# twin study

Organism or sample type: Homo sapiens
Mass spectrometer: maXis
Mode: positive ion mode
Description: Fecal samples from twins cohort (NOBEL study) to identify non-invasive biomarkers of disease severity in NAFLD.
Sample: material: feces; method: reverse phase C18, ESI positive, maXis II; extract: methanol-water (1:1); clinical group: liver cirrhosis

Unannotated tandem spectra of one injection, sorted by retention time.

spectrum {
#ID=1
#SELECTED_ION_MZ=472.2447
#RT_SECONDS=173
m/z	Int.
470.163	152
469.160	63
404.256	36
353.181	49
348.163	46
347.164	373
345.147	148
303.170	305
301.152	36
289.153	45
287.137	73
265.082	43
248.112	43
226.128	48
225.123	44
218.122	36
200.082	44
197.106	43
181.106	101
180.101	999
168.062	98
166.087	76
165.070	53
162.088	41
138.091	59
124.075	62
121.089	48
120.081	49
}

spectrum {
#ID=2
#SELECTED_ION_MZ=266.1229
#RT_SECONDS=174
m/z	Int.
261.113	49
228.074	165
227.070	999
181.065	31
152.061	58
}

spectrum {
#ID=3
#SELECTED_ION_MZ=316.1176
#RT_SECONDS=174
m/z	Int.
316.118	312
285.154	43
276.132	42
269.082	37
263.134	34
231.080	151
230.079	999
223.096	30
213.076	35
212.072	109
201.091	44
200.102	31
180.096	34
169.107	34
167.075	39
157.067	37
150.092	42
136.040	160
122.032	127
121.027	818
}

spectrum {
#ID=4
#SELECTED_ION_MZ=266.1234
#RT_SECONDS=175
m/z	Int.
262.119	37
261.111	100
228.073	170
227.070	999
212.081	37
211.076	154
181.066	51
152.061	91
}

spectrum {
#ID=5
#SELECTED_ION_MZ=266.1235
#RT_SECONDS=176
m/z	Int.
262.123	55
261.113	75
228.078	54
227.071	381
212.080	170
211.076	999
193.063	30
183.080	40
165.069	94
153.067	34
}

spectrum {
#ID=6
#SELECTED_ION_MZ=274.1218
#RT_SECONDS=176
m/z	Int.
264.093	71
212.078	125
211.076	999
193.069	55
166.078	61
165.069	172
155.082	80
154.076	57
152.062	63
133.029	30
129.069	44
113.024	30
}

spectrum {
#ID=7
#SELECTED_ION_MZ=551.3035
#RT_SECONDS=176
m/z	Int.
551.307	999
549.342	95
549.247	108
548.238	540
530.195	92
502.271	72
490.181	78
474.206	74
473.195	148
472.188	182
452.183	79
414.137	83
361.170	67
320.150	88
301.146	69
291.123	101
280.145	113
275.124	72
264.118	94
262.120	72
226.112	78
194.079	111
165.071	90
155.069	79
125.074	67
124.079	124
123.115	118
115.071	97
}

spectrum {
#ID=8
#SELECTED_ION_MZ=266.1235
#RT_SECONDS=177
m/z	Int.
261.113	183
260.105	106
260.069	55
249.826	42
243.160	53
236.033	40
232.095	42
229.051	51
228.074	38
227.069	150
212.080	133
211.076	999
211.032	106
193.066	104
183.079	42
181.058	51
180.088	82
168.055	146
165.072	161
163.106	55
163.054	75
162.108	46
154.073	46
153.061	44
152.062	69
136.064	51
133.028	99
115.053	42
}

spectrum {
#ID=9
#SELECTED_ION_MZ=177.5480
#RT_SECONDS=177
m/z	Int.
151.027	60
150.023	999
137.079	37
136.075	154
122.059	103
107.071	67
95.034	30
82.064	32
}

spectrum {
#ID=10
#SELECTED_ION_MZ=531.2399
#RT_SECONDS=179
m/z	Int.
531.240	999
514.234	87
513.228	227
487.211	23
483.183	18
333.174	23
324.126	35
321.172	85
319.155	68
308.126	34
306.145	16
305.139	98
293.133	53
292.133	322
291.124	62
290.114	21
278.112	34
277.142	69
277.108	114
276.137	392
276.100	22
275.131	32
261.112	56
260.106	16
211.075	111
193.066	52
165.069	40
152.062	20
}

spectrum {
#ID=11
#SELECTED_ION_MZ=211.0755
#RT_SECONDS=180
m/z	Int.
211.077	999
198.076	43
193.061	31
187.103	52
183.081	25
180.072	27
179.068	27
169.065	25
168.053	16
166.076	175
165.069	274
163.052	19
155.083	100
155.057	35
153.071	34
152.058	63
139.050	63
137.034	18
115.053	62
}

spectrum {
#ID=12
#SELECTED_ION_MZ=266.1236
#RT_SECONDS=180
m/z	Int.
212.078	151
211.075	999
165.069	101
152.061	32
}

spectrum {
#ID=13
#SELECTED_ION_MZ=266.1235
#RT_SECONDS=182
m/z	Int.
212.079	166
211.075	999
165.069	69
}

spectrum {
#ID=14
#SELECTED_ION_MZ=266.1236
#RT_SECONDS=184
m/z	Int.
212.080	145
211.076	999
165.069	63
}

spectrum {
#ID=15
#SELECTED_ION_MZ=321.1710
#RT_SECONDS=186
m/z	Int.
321.172	721
304.165	149
303.161	999
288.134	71
287.129	215
263.129	135
262.121	74
261.114	59
248.104	39
247.097	58
}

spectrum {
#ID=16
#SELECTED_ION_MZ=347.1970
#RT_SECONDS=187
m/z	Int.
347.198	999
319.167	68
303.126	73
302.159	279
301.156	623
287.140	90
283.141	136
271.104	76
258.167	344
257.166	849
257.137	72
246.133	196
245.128	371
244.150	68
243.151	352
242.142	79
228.120	104
227.117	170
217.131	86
214.085	66
213.100	211
212.092	69
211.082	134
202.113	83
199.089	64
198.083	128
185.104	75
174.095	60
}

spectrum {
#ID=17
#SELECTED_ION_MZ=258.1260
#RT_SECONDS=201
m/z	Int.
236.118	48
234.101	97
229.099	46
220.086	130
219.092	58
213.080	53
212.104	46
212.076	140
211.073	999
210.993	65
206.084	55
192.059	60
183.077	87
181.070	65
175.113	53
169.065	72
166.075	101
165.071	181
165.035	55
163.052	55
153.078	75
141.067	53
138.086	53
137.093	55
128.064	63
116.054	58
103.053	36
90.051	41
}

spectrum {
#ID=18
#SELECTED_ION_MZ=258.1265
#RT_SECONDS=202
m/z	Int.
247.094	55
245.091	70
244.082	51
236.115	48
231.150	82
213.111	77
213.079	87
212.076	125
211.075	999
196.172	48
196.110	65
193.070	142
183.081	91
181.056	46
179.055	51
165.065	108
157.088	48
157.056	67
153.076	70
152.060	180
149.019	75
144.055	53
140.066	60
139.055	91
133.035	58
105.033	67
99.042	72
95.070	60
}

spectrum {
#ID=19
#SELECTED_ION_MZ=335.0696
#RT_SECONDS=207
m/z	Int.
335.069	113
333.148	97
329.075	66
318.109	69
299.131	63
280.158	84
272.202	58
267.136	63
257.109	84
251.028	274
250.036	211
250.008	63
249.282	82
249.032	743
238.068	71
237.073	90
230.121	50
229.290	66
211.076	69
194.053	53
160.117	97
157.022	55
154.988	603
151.043	84
147.092	55
123.087	74
121.028	999
111.043	90
}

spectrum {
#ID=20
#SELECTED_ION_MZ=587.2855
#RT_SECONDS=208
m/z	Int.
587.288	999
585.364	64
585.265	260
454.233	72
437.192	107
423.185	72
409.162	103
408.207	65
346.182	85
344.175	119
332.177	64
330.167	74
301.154	158
300.141	246
299.138	988
297.121	118
284.115	94
273.126	150
271.126	64
270.103	68
240.123	155
239.115	83
228.118	69
213.102	75
212.124	65
211.120	104
197.108	133
183.074	67
}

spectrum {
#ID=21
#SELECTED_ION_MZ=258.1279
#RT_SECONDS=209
m/z	Int.
239.108	371
224.129	342
220.088	357
212.077	685
211.074	999
205.069	243
200.968	400
177.130	357
175.146	314
167.104	585
165.067	599
155.079	342
147.124	271
143.060	371
133.032	328
106.080	500
}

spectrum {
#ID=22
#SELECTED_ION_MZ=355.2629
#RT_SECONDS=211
m/z	Int.
355.264	999
337.260	110
337.208	116
317.659	92
259.106	95
253.204	113
239.176	113
225.161	98
223.159	113
198.140	89
193.136	92
186.131	98
185.129	205
184.125	107
177.132	89
171.121	202
166.077	92
161.132	107
157.100	232
145.103	144
131.087	98
130.096	98
130.070	89
127.075	107
121.104	168
119.088	238
107.083	134
79.054	128
}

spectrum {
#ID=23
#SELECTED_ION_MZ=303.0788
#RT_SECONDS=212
m/z	Int.
262.151	36
223.118	34
222.064	31
219.038	187
218.043	167
217.042	999
213.107	35
199.040	75
183.076	59
182.070	435
181.064	433
180.104	59
169.066	38
165.069	43
163.058	64
154.077	135
153.065	47
152.061	75
140.066	33
}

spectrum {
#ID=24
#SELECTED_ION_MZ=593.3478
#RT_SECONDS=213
m/z	Int.
593.352	999
591.279	37
561.913	39
505.278	38
468.250	60
467.165	38
403.220	37
397.216	36
343.170	99
303.176	107
303.136	41
301.154	61
299.181	52
299.148	36
289.165	67
289.071	47
250.131	35
232.141	36
225.144	51
182.116	54
181.106	76
180.101	249
179.036	40
168.063	55
164.062	51
124.075	90
122.064	48
91.057	41
}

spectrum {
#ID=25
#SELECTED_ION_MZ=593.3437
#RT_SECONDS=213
m/z	Int.
593.347	510
591.314	67
473.236	49
468.254	152
464.233	53
444.223	56
344.163	52
343.168	171
343.121	52
304.180	187
303.172	999
303.021	53
301.163	91
289.155	84
287.148	51
285.165	69
283.144	74
256.263	65
237.075	58
225.151	79
182.113	55
180.102	723
166.086	53
164.071	140
148.078	46
136.077	112
124.075	187
84.084	48
}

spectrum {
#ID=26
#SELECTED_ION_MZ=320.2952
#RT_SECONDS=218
m/z	Int.
320.295	999
80.049	36
}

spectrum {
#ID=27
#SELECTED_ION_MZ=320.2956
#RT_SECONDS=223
m/z	Int.
320.296	999
318.273	229
296.053	57
273.134	63
249.118	85
219.275	41
218.759	66
214.936	69
190.124	91
175.120	75
171.104	57
162.116	50
81.052	82
80.049	267
}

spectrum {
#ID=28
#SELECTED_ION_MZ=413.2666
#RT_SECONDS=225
m/z	Int.
413.269	999
411.260	42
411.211	48
410.779	41
407.185	42
401.744	25
392.753	37
387.272	28
375.026	29
365.230	29
362.103	28
355.704	28
328.267	24
324.115	31
277.156	36
259.082	28
255.143	50
200.153	37
198.118	37
197.093	35
182.132	37
171.129	44
166.086	31
159.106	34
143.079	27
130.082	28
130.064	27
116.044	27
}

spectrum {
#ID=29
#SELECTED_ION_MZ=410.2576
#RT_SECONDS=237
m/z	Int.
401.236	677
373.268	440
355.265	999
348.314	457
342.717	491
319.129	491
309.260	491
303.123	491
272.053	474
245.136	610
227.262	576
226.099	440
225.085	440
215.177	491
213.163	457
201.158	508
199.150	559
191.012	525
172.118	457
161.106	440
160.118	440
156.087	474
147.116	610
145.097	559
141.069	559
133.106	491
93.071	576
79.053	576
}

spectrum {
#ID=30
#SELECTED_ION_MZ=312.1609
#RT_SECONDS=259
m/z	Int.
312.160	890
265.253	55
229.077	39
228.074	244
227.070	999
200.088	47
199.074	183
198.074	42
197.056	139
172.042	31
169.066	510
164.106	131
161.063	91
152.159	34
142.073	54
141.071	508
140.109	33
138.097	40
131.047	96
115.053	109
113.079	53
112.075	464
109.101	41
84.078	67
}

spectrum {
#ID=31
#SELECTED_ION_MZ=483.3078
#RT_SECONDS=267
m/z	Int.
483.304	999
481.330	42
480.244	44
476.274	60
451.730	42
451.118	40
425.341	42
382.150	42
376.243	45
365.277	47
365.190	51
340.287	44
335.212	40
333.235	109
331.157	45
264.197	51
239.181	38
227.115	44
190.131	58
163.146	38
149.095	174
124.120	47
123.039	38
121.103	74
107.089	71
104.031	49
99.067	38
97.101	65
}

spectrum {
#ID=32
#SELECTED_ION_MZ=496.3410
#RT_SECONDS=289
m/z	Int.
496.342	999
480.745	34
479.338	57
478.326	38
475.390	39
457.328	41
440.329	34
407.188	36
325.272	71
313.276	80
307.272	44
294.115	32
258.104	41
205.125	34
203.107	35
196.969	39
185.078	52
184.074	803
183.903	36
179.171	32
173.133	36
165.071	40
141.077	35
125.001	200
109.099	54
104.105	294
98.979	35
86.097	65
}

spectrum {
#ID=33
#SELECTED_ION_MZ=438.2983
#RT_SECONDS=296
m/z	Int.
438.299	999
421.291	75
420.289	362
413.315	24
395.259	34
390.227	33
365.265	34
364.261	102
285.304	27
284.295	240
267.288	148
266.284	665
221.162	21
198.049	50
165.092	30
155.009	87
149.133	20
149.096	27
125.131	29
109.103	34
84.081	34
81.071	41
}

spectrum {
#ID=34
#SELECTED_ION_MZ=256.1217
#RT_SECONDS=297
m/z	Int.
251.138	143
243.061	63
238.130	97
238.109	118
232.108	84
227.104	108
226.115	999
218.059	104
216.112	77
215.111	94
215.080	90
205.105	198
203.109	233
196.098	407
195.093	80
193.077	77
192.069	143
189.092	198
188.080	219
181.078	230
180.075	139
171.085	59
167.070	195
166.913	101
166.049	90
159.060	111
156.067	104
127.051	94
}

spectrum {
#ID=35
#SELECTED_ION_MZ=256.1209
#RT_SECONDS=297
m/z	Int.
256.120	194
242.084	122
226.108	999
219.091	105
216.116	219
215.108	350
212.083	105
211.045	131
197.101	232
196.105	759
195.767	89
193.053	89
191.114	89
188.085	451
183.089	291
183.056	122
180.069	139
179.057	89
176.085	105
174.081	173
170.045	97
169.067	97
168.074	156
162.077	122
155.057	139
153.066	97
152.060	97
147.059	114
}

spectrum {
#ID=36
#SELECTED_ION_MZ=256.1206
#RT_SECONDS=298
m/z	Int.
256.121	291
254.130	33
245.130	54
239.110	37
238.111	219
237.154	37
233.122	37
227.116	80
226.110	999
224.111	66
217.107	133
216.115	162
215.108	457
207.094	69
205.106	68
203.106	118
200.081	32
196.100	146
188.087	33
}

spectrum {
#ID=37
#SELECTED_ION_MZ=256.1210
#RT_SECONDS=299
m/z	Int.
256.118	471
250.168	36
242.083	41
240.166	42
238.112	234
236.123	39
233.113	125
226.110	999
224.110	46
217.106	277
216.116	97
215.109	440
214.214	48
211.075	79
208.092	37
207.123	46
207.092	62
205.105	84
203.107	89
197.104	50
196.103	155
195.091	46
195.011	39
191.065	56
189.089	53
181.077	143
133.099	41
101.054	34
}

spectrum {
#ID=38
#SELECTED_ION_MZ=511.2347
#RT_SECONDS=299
m/z	Int.
511.236	999
508.353	44
465.236	41
453.218	44
452.222	330
433.210	60
407.224	39
394.206	65
393.206	334
392.196	115
391.197	41
379.190	282
378.184	149
377.181	158
363.163	76
362.152	87
340.294	85
339.293	276
339.245	37
336.291	73
307.133	53
298.136	57
295.091	44
186.014	50
167.063	40
155.012	39
140.028	36
97.990	34
}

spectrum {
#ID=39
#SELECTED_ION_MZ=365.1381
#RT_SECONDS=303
m/z	Int.
365.139	999
363.264	144
330.242	82
327.230	70
290.229	119
269.129	70
242.954	82
241.066	86
235.164	99
222.123	111
218.122	86
187.118	90
163.150	127
133.102	86
}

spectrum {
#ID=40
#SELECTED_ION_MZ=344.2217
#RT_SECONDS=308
m/z	Int.
344.223	999
342.287	18
342.197	13
325.294	17
324.291	102
283.268	18
282.275	33
264.269	13
259.133	26
247.232	14
238.111	15
222.186	41
205.177	14
165.081	14
163.078	12
161.069	15
157.064	12
147.082	22
136.051	23
135.116	12
135.043	310
131.048	11
126.087	13
113.073	13
112.071	31
98.095	23
86.094	82
84.081	39
}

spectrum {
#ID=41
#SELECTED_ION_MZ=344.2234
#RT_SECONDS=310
m/z	Int.
344.224	999
326.279	6
325.302	15
324.292	16
251.239	12
250.066	6
222.186	42
177.095	7
175.077	8
136.049	13
135.043	182
112.074	43
99.081	6
98.094	9
86.095	83
84.079	34
}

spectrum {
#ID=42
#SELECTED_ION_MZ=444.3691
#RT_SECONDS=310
m/z	Int.
444.369	999
442.344	30
442.295	46
442.229	21
424.411	22
415.920	40
398.706	30
390.277	29
385.297	28
385.153	24
376.102	45
367.286	23
297.217	21
291.229	21
265.149	28
253.193	19
237.143	28
213.184	38
181.087	35
177.090	24
175.076	32
171.146	27
167.000	50
166.094	34
149.098	74
140.072	23
111.081	24
85.027	360
}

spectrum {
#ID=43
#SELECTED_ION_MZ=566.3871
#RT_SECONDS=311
m/z	Int.
484.402	35
428.363	102
427.360	254
358.275	39
257.207	36
205.120	159
193.196	32
167.085	33
166.092	106
165.159	32
165.090	999
163.079	40
160.122	32
159.087	32
151.105	40
151.076	101
137.095	129
122.073	37
95.085	41
87.048	33
}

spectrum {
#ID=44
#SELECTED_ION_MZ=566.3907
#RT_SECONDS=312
m/z	Int.
563.368	65
450.206	48
436.215	38
429.344	56
429.263	35
428.367	78
427.354	219
371.290	72
241.095	54
231.127	48
229.167	45
224.114	48
221.102	44
212.098	40
205.123	43
202.098	38
189.089	72
188.071	35
166.091	81
165.090	999
161.099	43
155.078	44
151.076	81
145.096	60
137.096	128
124.994	45
119.086	44
115.057	51
}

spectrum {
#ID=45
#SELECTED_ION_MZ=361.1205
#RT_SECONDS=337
m/z	Int.
361.120	195
235.034	217
234.038	124
233.037	999
140.991	39
138.995	154
121.028	105
}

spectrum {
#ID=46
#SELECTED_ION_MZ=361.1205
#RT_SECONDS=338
m/z	Int.
361.122	107
235.033	249
234.038	184
233.037	999
140.993	80
138.993	312
121.028	130
}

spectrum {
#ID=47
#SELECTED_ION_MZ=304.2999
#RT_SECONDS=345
m/z	Int.
304.300	999
236.234	19
181.111	18
162.141	19
148.088	15
145.015	23
133.104	22
101.061	24
93.067	23
85.100	25
81.051	41
80.047	256
}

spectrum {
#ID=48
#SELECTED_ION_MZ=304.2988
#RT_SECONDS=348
m/z	Int.
304.300	999
282.206	39
282.164	29
249.889	30
159.011	27
125.001	31
97.096	35
95.084	35
81.058	30
80.048	230
79.054	64
}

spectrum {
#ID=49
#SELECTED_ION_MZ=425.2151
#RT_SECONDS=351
m/z	Int.
425.218	999
423.381	113
407.294	42
404.321	39
404.147	42
398.304	71
384.263	47
363.217	66
352.333	37
343.745	34
302.169	47
281.143	52
277.736	62
271.077	66
266.263	54
251.165	54
243.223	64
238.254	59
205.117	39
204.102	39
200.148	71
195.152	59
183.022	52
140.007	64
133.096	49
124.036	74
85.029	162
83.083	59
}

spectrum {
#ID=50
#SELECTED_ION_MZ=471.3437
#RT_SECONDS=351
m/z	Int.
471.344	999
469.289	35
469.222	32
456.329	29
450.303	33
437.221	29
436.326	35
395.349	29
357.273	29
352.297	26
345.041	27
328.196	41
321.238	35
299.208	35
283.168	56
201.163	39
194.087	41
193.151	36
189.053	39
177.164	32
146.102	41
141.064	29
135.117	42
115.036	33
114.106	39
97.101	36
96.087	35
95.085	35
}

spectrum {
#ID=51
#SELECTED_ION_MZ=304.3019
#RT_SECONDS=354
m/z	Int.
304.302	999
195.030	29
184.141	30
181.008	30
180.096	24
175.140	41
128.984	21
95.088	47
80.049	453
}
